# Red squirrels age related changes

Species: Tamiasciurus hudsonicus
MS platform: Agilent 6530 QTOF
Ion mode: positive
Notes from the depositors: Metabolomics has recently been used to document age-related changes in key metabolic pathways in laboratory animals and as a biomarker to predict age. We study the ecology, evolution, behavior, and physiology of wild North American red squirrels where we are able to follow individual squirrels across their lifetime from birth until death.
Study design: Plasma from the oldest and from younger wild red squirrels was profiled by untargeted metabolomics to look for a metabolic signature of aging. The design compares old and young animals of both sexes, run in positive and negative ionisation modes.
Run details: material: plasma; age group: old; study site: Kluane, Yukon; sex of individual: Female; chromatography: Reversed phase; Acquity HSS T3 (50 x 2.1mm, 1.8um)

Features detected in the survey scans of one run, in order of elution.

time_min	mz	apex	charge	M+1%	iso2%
22.89	660.424	1.6e4	1	42	-
22.89	295.195	1.5e4	1	19	-
22.89	354.195	1.3e4	1	26	47
22.89	843.545	8.8e3	-	-	-
22.89	865.556	7.5e3	-	-	-
22.89	379.217	6.8e3	1	38	-
22.89	363.185	5.5e3	-	-	-
22.89	551.433	5.4e3	-	-	-
22.89	464.764	5.4e3	-	-	-
22.89	917.564	4.6e3	-	-	-
22.89	352.198	4.0e3	-	-	-
22.89	729.468	3.4e3	-	-	-
22.89	379.276	3.0e3	-	-	-
22.89	820.552	1.2e4	-	-	-
22.89	284.294	9.0e3	-	-	-
22.89	433.747	7.0e3	2	57	-
22.89	331.261	4.8e3	-	-	-
22.89	363.705	4.8e3	-	-	-
22.89	768.482	3.9e3	1	58	-
22.89	800.510	3.5e3	-	-	-
22.90	569.384	1.2e4	1	41	-
22.90	431.313	1.2e4	-	-	-
22.90	668.445	6.4e3	1	53	-
22.90	692.463	5.6e3	-	-	-
22.90	409.330	4.8e3	-	-	-
22.90	586.382	4.7e3	1	48	-
22.91	445.769	9.0e3	2	47	-
22.92	723.446	5.8e3	-	-	-
22.92	443.755	4.7e3	-	-	-
22.92	438.773	4.3e3	-	-	-
22.92	891.036	3.1e3	1	90	86
22.93	446.761	1.0e4	2	52	-
22.93	455.758	5.9e3	2	62	-
22.93	457.273	4.6e3	-	-	-
22.93	454.754	4.5e3	-	-	-
22.93	465.763	4.1e3	2	64	-
22.93	871.030	3.2e3	-	-	-
22.93	883.045	3.2e3	-	-	-
22.93	466.761	2.9e3	-	-	-
22.94	776.527	4.2e3	-	-	-
22.94	465.271	3.1e3	-	-	-
22.94	703.467	2.9e3	-	-	-
22.94	692.480	4.5e3	-	-	-
22.94	545.386	4.1e3	-	-	-
22.94	426.758	4.0e3	-	-	-
22.94	881.029	3.3e3	-	-	-
22.94	882.032	3.0e3	-	-	-
22.94	890.028	3.0e3	-	-	-
22.94	903.726	2.9e3	-	-	-
22.95	567.370	1.7e4	1	38	-
22.95	824.530	8.4e3	-	-	-
22.95	578.410	7.1e3	1	38	-
22.95	881.737	6.1e3	-	-	-
22.95	746.488	5.7e3	1	47	50
22.95	686.453	3.6e3	1	62	-
22.95	735.517	3.1e3	-	-	-
22.95	905.744	3.0e3	-	-	-
22.95	887.023	2.8e3	1	90	101
22.96	886.562	1.9e4	1	61	-
22.96	603.463	1.5e4	1	41	-
22.96	726.466	1.4e4	1	45	-
22.96	339.183	1.3e4	1	20	43
22.96	364.207	1.1e4	-	-	-
22.96	310.310	8.7e3	-	-	-
22.96	796.517	8.4e3	1	52	56
22.96	378.206	7.7e3	-	-	-
22.96	362.235	7.6e3	-	-	-
22.96	740.460	4.6e3	1	55	-
22.96	332.292	4.1e3	-	-	-
22.96	754.473	3.7e3	-	-	-
22.96	756.484	3.5e3	-	-	-
22.96	730.480	3.4e3	-	-	-
22.96	367.215	3.3e3	-	-	-
22.96	893.039	3.1e3	-	-	-
22.96	547.378	3.1e3	-	-	-
22.96	760.494	3.0e3	-	-	-
22.96	867.036	3.0e3	-	-	-
22.96	615.453	3.0e3	-	-	-
22.96	368.207	2.9e3	-	-	-
22.97	283.263	1.2e4	-	-	-
22.97	704.483	1.1e4	1	46	58
22.97	381.294	1.0e4	-	-	-
22.97	809.539	9.3e3	-	-	-
22.97	737.459	7.9e3	-	-	-
22.97	903.554	7.4e3	-	-	-
22.97	772.512	4.8e3	-	-	-
22.97	515.390	4.4e3	-	-	-
22.97	337.181	3.9e3	-	-	-
22.97	559.416	3.8e3	-	-	-
22.97	775.525	3.4e3	-	-	-
22.97	770.492	3.2e3	-	-	-
22.97	868.033	2.8e3	-	-	-
22.97	880.006	2.7e3	-	-	-
22.98	422.753	1.4e4	2	46	-
22.98	647.562	9.3e3	-	-	-
22.98	625.585	3.2e3	-	-	-
22.98	594.410	2.9e3	-	-	-
22.99	758.505	3.9e3	-	-	-
22.99	698.451	2.8e3	-	-	-
22.99	909.761	2.8e3	-	-	-
22.99	762.517	4.8e3	1	45	-
22.99	295.679	4.5e3	-	-	-
22.99	784.510	3.7e3	-	-	-
22.99	770.513	2.9e3	-	-	-
23.00	442.752	3.7e3	-	-	-
23.00	883.033	3.0e3	-	-	-
23.00	884.027	2.8e3	-	-	-
23.01	716.482	1.5e4	1	46	-
23.01	861.584	1.5e4	-	-	-
23.01	315.230	1.1e4	-	-	-
23.01	738.466	9.0e3	1	44	-
23.01	261.222	6.9e3	-	-	-
23.01	425.749	6.4e3	2	54	-
23.01	449.772	4.9e3	2	53	-
23.02	901.580	6.1e3	-	-	-
23.02	436.760	5.1e3	-	-	-
23.02	459.769	3.2e3	2	64	-
23.02	855.020	3.1e3	-	-	-
23.02	445.261	2.8e3	-	-	-
23.03	863.576	1.0e4	-	-	-
23.03	435.759	8.5e3	2	54	-
23.03	661.434	4.4e3	-	-	-
23.03	458.763	3.8e3	2	55	-
23.03	459.766	3.2e3	2	64	-
23.03	854.033	2.8e3	-	-	-
23.04	578.418	6.7e3	1	37	-
23.04	694.449	4.4e3	2	59	-
23.04	801.546	3.0e3	-	-	-
23.04	885.573	8.4e3	-	-	-
23.04	422.748	6.2e3	-	-	-
23.04	672.435	5.8e3	2	70	-
23.04	423.746	5.4e3	-	-	-
23.04	450.774	3.8e3	-	-	-
23.04	424.742	3.3e3	2	60	-
23.04	567.376	3.2e3	-	-	-
23.04	881.011	3.2e3	-	-	-
23.05	414.756	1.6e4	2	51	-
23.05	867.591	9.1e3	-	-	-
23.05	628.409	8.5e3	2	66	-
23.05	650.425	6.9e3	2	66	-
23.05	457.768	5.3e3	-	-	-
23.05	625.927	4.1e3	2	74	-
23.05	412.743	3.7e3	2	57	-
23.05	708.479	3.6e3	-	-	-
23.06	584.382	1.1e4	2	59	-
23.06	606.396	1.0e4	2	65	-
23.06	603.913	4.4e3	2	92	-
23.06	383.719	3.5e3	-	-	-
23.06	573.394	2.9e3	-	-	-
23.07	562.871	6.7e3	-	-	-
23.07	559.888	4.9e3	2	61	-
23.07	581.901	4.7e3	2	67	-
23.07	771.527	3.4e3	-	-	-
23.07	551.375	3.3e3	-	-	-
23.07	537.877	3.3e3	2	90	-
23.07	843.030	3.0e3	-	-	-
23.07	830.018	2.8e3	-	-	-
23.08	478.329	1.0e4	1	30	-
23.08	540.358	8.0e3	2	65	-
23.08	434.751	6.6e3	2	70	-
23.08	465.759	3.8e3	2	58	-
23.08	867.030	2.8e3	-	-	-
23.08	808.014	2.8e3	-	-	-
23.08	529.362	2.8e3	-	-	-
23.08	453.771	2.8e3	-	-	-
23.09	969.667	7.1e3	1	52	-
23.09	518.348	5.8e3	2	57	-
23.09	496.337	5.8e3	1	29	-
23.09	853.028	3.1e3	1	82	-
23.09	507.359	3.1e3	-	-	-
23.09	872.034	3.0e3	-	-	-
23.09	456.763	1.2e4	2	55	-
23.09	925.640	7.7e3	-	-	-
23.09	347.291	4.1e3	-	-	-
23.09	449.777	3.4e3	-	-	-
23.09	873.025	3.3e3	-	-	-
23.09	452.301	3.2e3	-	-	-
23.10	427.763	8.2e3	2	51	-
23.10	740.490	7.4e3	1	52	-
23.10	435.753	7.3e3	2	53	-
23.10	778.530	3.1e3	-	-	-
23.10	762.489	2.9e3	-	-	-
23.11	793.562	9.6e3	-	-	-
23.11	776.544	8.1e3	1	56	-
23.11	749.539	7.8e3	-	-	-
23.11	436.755	5.1e3	-	-	-
23.11	851.027	4.8e3	1	75	-
23.11	774.534	4.7e3	1	48	-
23.12	705.512	7.0e3	1	58	-
23.12	417.752	4.1e3	2	55	-
23.12	821.017	2.9e3	-	-	-
23.13	365.245	8.1e3	1	32	-
23.13	343.263	7.8e3	-	-	-
23.13	661.485	7.3e3	1	39	-
23.13	856.033	4.3e3	-	-	-
23.14	413.266	1.6e4	-	-	-
23.14	780.550	1.1e4	1	51	35
23.14	617.461	7.1e3	1	41	-
23.14	573.435	6.9e3	1	32	-
23.14	391.285	5.9e3	-	-	-
23.14	418.754	5.3e3	-	-	-
23.14	437.758	3.9e3	-	-	-
23.14	834.027	3.6e3	-	-	-
23.14	760.547	3.5e3	1	43	-
23.14	835.027	3.5e3	1	76	-
23.14	437.261	2.9e3	-	-	-
23.14	426.756	1.5e4	2	53	-
23.14	418.756	6.1e3	2	56	-
23.14	566.418	5.4e3	-	-	-
23.14	529.408	4.9e3	-	-	-
23.14	855.033	4.7e3	-	-	-
23.14	485.377	4.2e3	-	-	-
23.14	873.039	3.2e3	-	-	-
23.14	864.036	3.1e3	-	-	-
23.15	447.761	1.4e4	2	56	-
23.15	924.567	3.7e3	-	-	-
23.15	784.557	3.0e3	-	-	-
23.15	866.040	2.8e3	-	-	-
23.15	129.054	2.8e3	-	-	-
23.16	473.246	5.6e3	-	-	-
23.16	259.191	5.1e3	-	-	-
23.16	416.374	4.4e3	-	-	-
23.16	455.265	3.2e3	-	-	-
23.17	287.237	7.7e3	-	-	-
23.17	179.109	7.6e3	-	-	-
23.17	182.969	4.4e3	-	-	-
23.17	336.290	4.1e3	-	-	-
23.17	876.027	3.5e3	-	-	-
23.17	877.035	3.3e3	-	-	-
23.17	402.353	2.9e3	-	-	-
23.18	448.767	7.2e3	-	-	-
23.18	383.331	7.2e3	-	-	-
23.18	414.255	6.6e3	-	-	-
23.18	416.754	3.5e3	-	-	-
23.18	851.033	3.3e3	-	-	-
23.18	842.025	3.2e3	-	-	-
23.18	384.334	3.1e3	-	-	-
23.19	804.566	1.4e4	1	50	-
23.19	826.555	1.1e4	1	53	-
23.19	844.567	1.0e4	-	-	-
23.19	928.574	4.2e3	-	-	-
23.19	401.341	4.1e3	-	-	-
23.19	450.768	3.6e3	2	58	-
23.19	363.705	3.3e3	-	-	-
23.19	422.741	2.7e3	-	-	-
23.20	754.534	1.1e4	1	44	-
23.20	369.351	6.1e3	-	-	-
23.20	881.734	5.4e3	-	-	-
23.20	672.572	3.9e3	-	-	-
23.20	926.570	3.2e3	-	-	-
23.20	167.109	1.5e4	2	24	-
23.20	263.237	7.8e3	-	-	-
23.20	317.245	5.1e3	-	-	-
23.20	187.623	4.5e3	-	-	-
23.20	449.769	4.3e3	2	60	-
23.20	580.434	3.8e3	-	-	-
23.20	881.030	3.1e3	1	75	-
23.20	453.334	2.9e3	-	-	-
23.20	538.419	2.8e3	-	-	-
23.21	802.561	1.9e4	-	-	-
23.21	845.565	5.3e3	-	-	-
23.21	439.764	5.1e3	-	-	-
23.21	445.756	4.7e3	-	-	-
23.21	446.757	3.8e3	-	-	-
23.22	436.769	1.7e4	2	53	-
23.22	801.568	6.4e3	-	-	-
23.22	844.033	2.8e3	-	-	-
23.23	832.041	6.2e3	1	53	-
23.23	364.251	5.0e3	-	-	-
23.24	809.535	1.1e4	2	82	-
23.24	323.226	7.3e3	1	25	-
23.24	382.226	6.7e3	-	-	-
23.24	547.887	4.0e3	2	71	-
23.24	344.697	3.9e3	2	43	-
23.24	811.030	3.7e3	-	-	-
23.24	384.220	2.9e3	-	-	-
23.25	364.713	7.9e3	-	-	-
23.25	904.564	3.5e3	-	-	-
23.25	822.034	3.4e3	-	-	-
23.25	809.029	2.9e3	-	-	-
23.25	414.756	1.6e4	2	53	-
23.25	824.045	4.0e3	-	-	-
23.25	479.336	3.1e3	-	-	-
23.25	825.033	3.0e3	-	-	-
23.26	802.035	4.5e3	-	-	-
23.26	423.745	3.7e3	-	-	-
23.26	404.745	3.4e3	2	79	-
23.26	378.782	3.3e3	-	-	-
23.27	407.753	4.0e3	-	-	-
23.27	895.561	3.5e3	-	-	-
23.29	850.583	1.8e4	1	58	-
23.30	377.720	4.3e3	-	-	-
23.30	823.036	2.9e3	-	-	-
23.30	781.545	4.1e3	-	-	-
23.30	419.261	3.8e3	-	-	-
23.30	504.347	3.3e3	1	37	-
23.30	376.712	3.1e3	-	-	-
23.31	436.761	8.5e3	-	-	-
23.31	836.044	7.1e3	-	-	-
23.31	602.418	6.8e3	1	38	-
23.31	438.759	4.6e3	2	51	-
23.31	857.035	3.8e3	-	-	-
23.31	434.764	3.4e3	2	77	-
23.31	436.258	2.8e3	-	-	-
23.32	837.046	7.1e3	1	78	-
23.32	856.037	2.9e3	-	-	-
23.32	847.037	2.8e3	-	-	-
23.33	782.569	1.8e4	1	57	-
23.33	437.760	6.2e3	2	47	-
23.33	912.555	3.2e3	-	-	-
23.34	428.771	1.9e4	2	51	-
23.34	420.266	5.5e3	2	66	-
23.34	913.528	3.4e3	1	69	-
23.34	829.052	3.3e3	-	-	-
23.34	902.564	3.2e3	1	72	-
23.34	876.031	2.7e3	-	-	-
23.35	876.585	1.3e4	-	-	-
23.35	429.770	4.6e3	2	48	-
23.35	427.257	4.6e3	-	-	-
23.35	752.495	2.8e3	1	47	-
23.35	809.564	2.8e3	-	-	-
23.35	708.466	5.5e3	2	69	-
23.35	730.483	4.0e3	2	73	-
23.35	448.762	3.8e3	-	-	-
23.35	628.429	2.9e3	-	-	-
23.36	606.450	6.9e3	1	43	-
23.36	686.451	6.5e3	2	89	-
23.36	848.044	3.7e3	-	-	-
23.36	404.747	2.9e3	-	-	-
23.36	343.263	2.8e3	-	-	-
23.37	321.279	1.1e4	1	24	-
23.37	664.438	8.7e3	2	77	-
23.37	367.142	7.2e3	1	21	51
23.37	449.267	4.1e3	-	-	-
23.37	661.955	4.0e3	2	74	-
23.37	683.964	3.4e3	2	76	-
23.37	858.044	3.1e3	-	-	-
23.38	642.424	1.1e4	2	79	-
23.38	877.587	5.2e3	-	-	-
23.38	449.767	4.7e3	-	-	-
23.38	639.944	4.6e3	2	78	-
23.38	869.561	4.0e3	-	-	-
23.39	620.412	1.5e4	2	69	-
23.39	617.931	5.5e3	2	73	-
23.39	815.028	3.4e3	-	-	-
23.39	865.036	3.2e3	-	-	-
23.39	609.418	3.2e3	-	-	-
23.40	598.400	1.6e4	2	68	-
23.40	595.918	6.1e3	2	75	-
23.40	900.562	4.7e3	-	-	-
23.40	849.043	3.5e3	1	82	-
23.40	431.768	3.3e3	2	54	-
23.40	587.407	3.1e3	2	58	-
23.40	826.038	2.9e3	-	-	-
23.40	428.266	1.6e4	-	-	-
23.40	576.386	1.6e4	2	64	-
23.40	175.623	6.7e3	-	-	-
23.40	573.905	6.1e3	2	75	-
23.40	565.392	3.3e3	2	65	-
23.40	826.028	2.8e3	-	-	-
23.41	405.752	1.8e4	2	48	-
23.41	551.892	6.8e3	2	52	-
23.41	814.035	5.4e3	-	-	-
23.42	554.373	1.4e4	2	59	-
23.42	810.563	1.1e4	1	54	-
23.42	351.147	4.4e3	-	-	-
23.42	827.038	4.4e3	-	-	-
23.42	899.547	4.0e3	-	-	-
23.42	413.756	3.7e3	2	50	-
23.42	619.297	3.3e3	-	-	-
23.42	543.380	3.0e3	-	-	-
23.42	785.558	3.0e3	-	-	-
23.43	788.576	1.5e4	1	50	-
23.43	532.362	1.2e4	2	57	-
23.43	997.702	7.6e3	1	55	-
23.43	510.851	5.6e3	2	43	-
23.43	529.879	4.6e3	2	71	-
23.43	809.574	4.3e3	-	-	-
23.44	488.336	8.8e3	2	59	-
23.44	507.867	4.3e3	2	67	-
23.44	891.574	3.5e3	-	-	-
23.44	892.573	3.5e3	1	58	-
23.44	689.498	2.9e3	1	63	-
23.45	849.582	1.0e4	-	-	-
23.45	953.675	7.9e3	1	54	23
23.45	669.470	7.2e3	1	51	-
23.45	874.773	4.7e3	1	67	39
23.45	485.852	3.8e3	2	57	-
23.45	448.766	3.6e3	-	-	-
23.45	440.267	3.2e3	-	-	-
23.45	432.771	3.0e3	-	-	-
23.45	758.555	2.8e3	-	-	-
23.45	880.740	1.4e4	1	43	22
23.45	878.723	9.8e3	-	-	-
23.45	909.647	9.6e3	-	-	-
23.45	852.580	9.6e3	-	-	-
23.45	440.771	8.9e3	-	-	-
23.45	441.293	8.7e3	1	43	-
23.45	466.321	7.6e3	2	57	-
23.45	869.588	4.7e3	-	-	-
